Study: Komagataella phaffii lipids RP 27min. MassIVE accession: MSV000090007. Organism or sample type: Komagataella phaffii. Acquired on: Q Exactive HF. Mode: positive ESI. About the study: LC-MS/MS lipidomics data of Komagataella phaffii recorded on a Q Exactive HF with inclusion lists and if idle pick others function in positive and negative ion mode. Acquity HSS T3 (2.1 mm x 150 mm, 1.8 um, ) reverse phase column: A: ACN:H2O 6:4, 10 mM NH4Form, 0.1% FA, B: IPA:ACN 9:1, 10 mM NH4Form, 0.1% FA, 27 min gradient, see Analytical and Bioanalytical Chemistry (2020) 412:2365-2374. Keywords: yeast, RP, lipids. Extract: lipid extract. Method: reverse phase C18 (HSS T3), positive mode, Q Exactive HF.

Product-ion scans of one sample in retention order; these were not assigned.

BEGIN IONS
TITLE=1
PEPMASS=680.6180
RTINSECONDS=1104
60.081 4
109.971 2
113.149 2
252.196 2
264.242 2
368.805 2
495.267 48
509.616 2
512.251 8
529.059 2
551.329 100
607.392 78
663.455 22
END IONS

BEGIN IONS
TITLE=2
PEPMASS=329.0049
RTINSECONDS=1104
61.973 3
62.988 2
71.884 3
98.985 100
174.992 28
176.991 16
251.002 2
252.997 2
287.759 2
300.759 2
313.729 2
END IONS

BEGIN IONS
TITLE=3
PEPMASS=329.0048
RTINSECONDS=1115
53.024 2
58.984 2
98.984 100
174.992 31
176.989 17
192.100 2
END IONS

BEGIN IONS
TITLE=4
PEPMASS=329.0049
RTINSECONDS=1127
86.114 3
88.075 3
96.982 3
98.985 100
174.992 37
176.991 22
250.056 4
253.000 3
END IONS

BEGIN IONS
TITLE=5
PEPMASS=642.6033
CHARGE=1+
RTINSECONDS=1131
57.956 4
109.102 4
111.118 6
130.143 4
267.269 7
341.271 8
341.305 99
395.040 4
607.567 100
620.322 4
END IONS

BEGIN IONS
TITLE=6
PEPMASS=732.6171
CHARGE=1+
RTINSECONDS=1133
57.071 4
71.086 5
72.055 5
102.985 10
120.996 100
122.062 5
125.134 5
193.017 33
211.028 8
211.250 24
211.261 8
248.957 5
309.045 5
440.039 5
614.050 4
END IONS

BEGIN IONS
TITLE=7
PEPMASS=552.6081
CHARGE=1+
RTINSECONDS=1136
70.070 6
71.053 4
104.922 5
180.898 5
194.893 5
198.777 5
393.116 5
395.339 6
496.275 11
520.665 6
552.609 100
END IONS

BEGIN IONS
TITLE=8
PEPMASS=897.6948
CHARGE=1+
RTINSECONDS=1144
65.076 4
221.039 4
262.820 4
275.169 5
301.216 5
319.968 6
339.286 5
359.011 5
441.024 5
509.718 5
597.492 9
617.455 10
619.472 21
699.324 8
897.696 100
END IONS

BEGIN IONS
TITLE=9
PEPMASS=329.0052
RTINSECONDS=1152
62.889 2
68.902 2
82.018 2
89.116 2
98.985 100
125.871 2
129.085 2
159.043 2
174.993 32
176.990 16
252.999 4
END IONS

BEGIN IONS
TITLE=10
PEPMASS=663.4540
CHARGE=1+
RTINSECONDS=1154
55.028 4
81.098 3
92.906 3
222.865 3
305.268 3
353.810 3
439.208 8
495.267 100
551.330 90
607.392 37
END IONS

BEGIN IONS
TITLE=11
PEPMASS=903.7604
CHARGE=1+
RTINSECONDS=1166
86.097 2
184.074 100
185.077 11
621.490 2
END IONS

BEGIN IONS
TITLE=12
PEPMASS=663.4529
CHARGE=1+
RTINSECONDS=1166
107.021 4
166.008 4
182.231 5
222.944 4
246.994 4
266.827 4
373.846 4
426.210 5
429.766 5
439.207 13
439.439 4
471.901 4
485.953 4
495.267 100
506.207 4
526.040 4
551.329 83
607.390 30
END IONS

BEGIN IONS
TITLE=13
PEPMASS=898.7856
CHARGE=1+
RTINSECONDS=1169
67.055 3
81.070 5
83.086 3
95.086 8
97.101 3
109.101 6
111.117 3
121.101 5
123.117 3
135.117 6
245.227 3
247.243 4
263.238 6
265.253 17
339.290 5
599.502 5
601.520 100
603.535 66
END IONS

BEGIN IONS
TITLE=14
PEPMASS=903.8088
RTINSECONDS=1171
86.097 1
95.086 1
109.102 1
125.001 2
184.074 100
185.079 10
266.258 1
601.519 1
602.524 7
603.527 12
604.532 14
605.542 7
606.545 7
END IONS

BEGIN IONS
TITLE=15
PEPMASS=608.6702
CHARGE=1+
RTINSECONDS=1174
58.902 3
68.924 3
79.900 3
126.959 3
193.899 3
276.932 3
352.395 4
428.489 3
496.271 10
552.335 4
608.671 100
END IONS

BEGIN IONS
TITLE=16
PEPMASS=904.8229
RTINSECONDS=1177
135.118 3
184.074 100
185.077 15
186.079 5
265.254 6
266.199 2
266.258 5
341.311 2
572.288 2
603.484 3
603.533 13
604.539 42
605.543 41
605.592 3
606.558 5
607.564 4
695.258 3
710.483 2
END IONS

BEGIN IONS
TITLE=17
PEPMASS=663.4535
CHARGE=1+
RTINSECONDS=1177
64.893 5
66.968 6
146.091 5
213.998 5
439.205 7
484.345 5
495.266 100
502.761 6
539.087 5
551.329 91
607.392 36
END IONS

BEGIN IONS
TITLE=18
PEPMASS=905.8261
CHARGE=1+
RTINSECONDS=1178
97.994 5
103.143 6
109.102 7
117.947 8
184.073 39
185.078 12
265.254 7
266.258 14
274.883 6
469.680 6
603.535 20
604.538 53
605.542 100
606.545 85
797.201 6
END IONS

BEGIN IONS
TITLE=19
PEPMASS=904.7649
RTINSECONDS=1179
81.070 4
83.086 5
95.086 7
97.101 5
109.101 4
111.117 4
121.101 5
135.117 5
184.074 27
185.077 5
265.253 11
266.256 9
602.523 9
603.533 32
604.539 91
605.542 100
606.555 9
607.558 10
END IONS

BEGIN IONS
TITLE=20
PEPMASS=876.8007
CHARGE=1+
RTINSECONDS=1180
81.069 3
83.085 3
95.085 5
97.101 4
109.101 5
111.117 3
121.101 3
123.117 3
135.117 3
149.133 2
239.237 4
247.243 4
265.253 12
575.504 15
577.520 100
579.535 2
603.535 52
605.551 12
END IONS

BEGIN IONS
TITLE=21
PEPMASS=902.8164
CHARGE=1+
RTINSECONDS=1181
81.070 6
83.086 5
95.086 10
97.101 6
109.101 6
121.101 5
123.117 4
135.117 5
184.074 40
247.242 4
265.253 14
266.256 6
601.520 21
602.523 41
603.535 51
604.539 100
605.551 19
606.554 38
END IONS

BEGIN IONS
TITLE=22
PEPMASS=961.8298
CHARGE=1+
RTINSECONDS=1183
67.909 3
103.004 4
152.833 3
184.074 100
185.079 20
186.079 13
354.984 4
391.152 4
482.956 4
600.025 4
635.166 4
793.157 4
END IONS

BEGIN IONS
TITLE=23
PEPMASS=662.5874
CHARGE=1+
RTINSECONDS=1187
50.078 5
118.126 6
119.918 5
439.206 8
448.144 4
495.266 100
551.329 97
551.373 6
607.392 32
614.362 6
630.852 6
END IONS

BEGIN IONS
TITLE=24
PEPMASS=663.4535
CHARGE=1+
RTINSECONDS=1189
65.033 5
154.038 5
211.151 4
237.084 4
381.749 4
406.401 5
439.209 9
441.659 6
452.246 5
495.266 99
551.329 100
607.392 38
663.452 9
END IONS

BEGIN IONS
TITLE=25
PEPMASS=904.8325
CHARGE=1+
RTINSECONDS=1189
81.070 4
83.086 4
95.086 6
97.101 5
109.101 4
111.117 3
121.101 4
135.117 4
149.133 2
184.074 4
247.243 3
265.253 12
266.256 5
341.306 2
603.535 25
604.539 56
605.551 48
606.554 100
END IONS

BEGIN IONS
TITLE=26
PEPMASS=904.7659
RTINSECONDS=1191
67.057 2
81.070 3
83.086 3
95.086 5
97.101 4
109.101 4
111.117 2
121.101 3
123.117 2
135.117 3
184.073 13
185.077 3
247.242 4
265.253 13
267.269 3
339.289 2
603.535 56
605.551 100
END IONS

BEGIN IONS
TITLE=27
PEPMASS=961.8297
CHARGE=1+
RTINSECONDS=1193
69.039 3
150.016 3
184.074 100
185.077 23
186.079 13
218.942 3
229.738 3
288.779 3
292.213 3
311.831 3
366.077 3
374.931 3
755.563 3
865.046 3
961.823 4
END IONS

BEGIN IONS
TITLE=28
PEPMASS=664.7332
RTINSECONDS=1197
62.076 5
76.917 5
117.953 6
117.959 6
146.953 6
163.149 8
175.927 5
246.269 6
367.339 14
495.270 19
496.270 41
539.631 7
551.333 12
552.333 51
608.400 15
612.059 8
663.027 7
664.734 100
END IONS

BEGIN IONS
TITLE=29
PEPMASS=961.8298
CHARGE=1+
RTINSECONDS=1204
86.097 3
98.872 3
184.074 100
185.077 26
186.078 13
187.082 3
222.160 3
246.274 3
284.064 3
401.923 3
449.754 3
576.018 3
583.574 3
588.760 3
601.473 3
619.060 3
699.846 3
814.965 3
END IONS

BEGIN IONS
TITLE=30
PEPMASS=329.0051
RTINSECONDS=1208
65.901 2
74.011 3
96.109 3
98.985 100
117.933 3
119.002 2
169.057 2
174.994 30
176.989 15
179.812 2
201.244 2
247.038 3
252.999 5
283.113 2
END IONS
